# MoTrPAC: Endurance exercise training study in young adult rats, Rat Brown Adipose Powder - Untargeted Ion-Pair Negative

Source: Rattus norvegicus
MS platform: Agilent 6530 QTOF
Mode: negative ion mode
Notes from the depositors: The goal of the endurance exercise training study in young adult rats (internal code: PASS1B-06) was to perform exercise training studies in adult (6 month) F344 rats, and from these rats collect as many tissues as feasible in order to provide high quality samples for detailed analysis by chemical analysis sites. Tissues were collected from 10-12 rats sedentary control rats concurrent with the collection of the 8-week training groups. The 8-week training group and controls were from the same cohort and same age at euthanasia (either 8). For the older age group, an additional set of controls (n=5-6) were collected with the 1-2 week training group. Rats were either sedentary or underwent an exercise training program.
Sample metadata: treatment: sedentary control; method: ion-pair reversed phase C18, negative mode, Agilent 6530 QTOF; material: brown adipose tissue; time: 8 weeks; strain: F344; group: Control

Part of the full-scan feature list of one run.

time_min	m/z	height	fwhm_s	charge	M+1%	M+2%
1.11	826.908	6.6e4	5	1	24	57
1.11	1056.957	6.2e4	6	1	35	51
1.11	352.967	5.7e4	6	1	12	24
1.11	1088.908	5.6e4	5	-	-	-
1.11	1006.900	5.5e4	5	1	28	65
1.11	1154.941	4.9e4	9	1	43	62
1.11	1170.917	4.8e4	6	1	41	71
1.11	548.933	4.6e4	6	1	17	41
1.11	646.917	4.3e4	5	1	18	48
1.11	1090.908	3.9e4	6	1	33	26
1.11	1040.982	3.8e4	6	1	34	49
1.11	942.999	3.6e4	6	1	29	-
1.11	924.892	3.4e4	5	1	26	65
1.11	1138.966	3.3e4	6	1	40	54
1.11	1186.891	3.2e4	5	1	43	-
1.11	1104.884	3.0e4	5	1	36	-
1.11	744.900	2.3e4	5	-	-	-
1.11	1122.984	1.9e4	6	-	-	-
1.11	1025.008	1.9e4	6	1	30	42
1.11	814.935	1.5e4	6	1	23	-
1.11	798.960	1.5e4	6	-	-	-
1.11	896.941	1.5e4	6	-	-	-
1.13	501.009	1.4e5	9	1	15	18
1.13	223.034	6.8e4	6	1	8	-
1.13	765.008	2.4e4	6	-	-	-
1.13	254.984	1.8e4	6	-	-	-
1.16	1024.938	2.0e4	7	-	-	-
1.21	104.036	2.3e4	3	-	-	-
1.23	145.062	8.8e4	4	1	8	-
1.23	410.128	6.8e4	3	-	-	-
1.23	214.049	3.4e4	3	-	-	-
1.23	402.165	3.0e4	3	-	-	-
1.23	131.046	1.8e4	4	-	-	-
1.24	381.111	1.5e5	4	1	14	7
1.24	631.138	9.0e4	5	-	-	-
1.24	506.123	4.0e4	8	-	-	-
1.24	660.157	3.3e4	3	-	-	-
1.24	785.173	2.4e4	3	-	-	-
1.24	792.245	1.9e4	3	-	-	-
1.24	910.188	1.8e4	3	1	37	-
1.24	1035.202	1.7e4	3	-	-	-
1.26	874.096	1.8e5	5	1	27	37
1.26	749.081	1.7e5	5	1	22	32
1.26	624.067	1.5e5	5	1	17	25
1.26	999.110	1.2e5	5	1	30	43
1.26	1124.125	1.0e5	4	1	37	50
1.26	756.153	7.6e4	5	1	24	25
1.26	881.167	6.2e4	5	-	-	-
1.26	1131.196	5.5e4	5	1	43	46
1.26	1006.182	5.5e4	5	-	-	-
1.26	964.136	3.0e4	4	1	28	32
1.26	839.122	2.8e4	4	1	25	30
1.26	589.093	2.8e4	5	1	17	17
1.26	1089.151	2.1e4	4	-	-	-
1.26	1008.179	1.9e4	5	1	33	17
1.26	714.107	1.7e4	4	1	20	19
1.26	633.136	1.6e4	6	-	-	-
1.28	124.008	5.1e5	8	1	3	5
1.28	249.022	3.1e5	7	1	6	10
1.28	499.052	2.3e5	5	1	14	20
1.28	79.958	4.6e4	8	-	-	-
1.28	866.159	3.9e4	4	1	25	30
1.28	991.174	3.5e4	4	1	34	40
1.28	616.130	3.3e4	4	1	21	22
1.28	741.145	3.3e4	4	1	26	26
1.28	1116.189	3.1e4	4	1	33	51
1.29	880.150	8.1e4	4	-	-	-
1.29	755.136	7.7e4	4	-	-	-
1.29	1005.164	4.5e4	4	-	-	-
1.29	1130.178	3.1e4	4	-	-	-
1.29	882.153	3.0e4	3	1	58	-
1.29	374.037	1.9e4	7	1	14	19
1.29	872.214	1.9e4	4	1	47	-
1.29	466.124	1.9e4	6	1	17	-
1.29	1012.233	1.8e4	4	-	-	-
1.29	1137.247	1.6e4	4	-	-	-
1.31	505.107	1.3e5	4	-	-	-
1.31	630.121	1.2e5	5	-	-	-
1.31	636.176	8.9e4	4	-	-	-
1.31	886.206	6.6e4	4	1	42	-
1.31	761.191	3.6e4	4	-	-	-
1.31	637.189	3.3e4	4	-	-	-
1.31	762.206	2.2e4	4	-	-	-
1.31	364.092	1.8e4	7	-	-	-
1.33	511.161	6.3e4	4	-	-	-
1.33	779.355	3.8e4	4	-	-	-
1.33	669.204	3.5e4	4	1	28	-
1.33	380.092	3.3e4	5	-	-	-
1.34	88.041	4.1e4	5	-	-	-
1.34	130.062	3.9e4	4	-	-	-
1.36	353.096	8.6e4	4	1	17	10
1.36	228.082	6.7e4	3	1	13	-
1.38	457.170	1.0e5	4	-	-	-
1.38	125.018	7.1e4	4	-	-	-
1.38	411.147	3.4e4	3	1	21	-
1.38	827.277	2.3e4	3	-	-	-
1.38	98.007	1.6e4	4	-	-	-
1.39	369.101	1.3e5	4	1	14	6
1.39	552.167	5.9e4	3	1	18	-
1.39	598.189	5.0e4	4	-	-	-
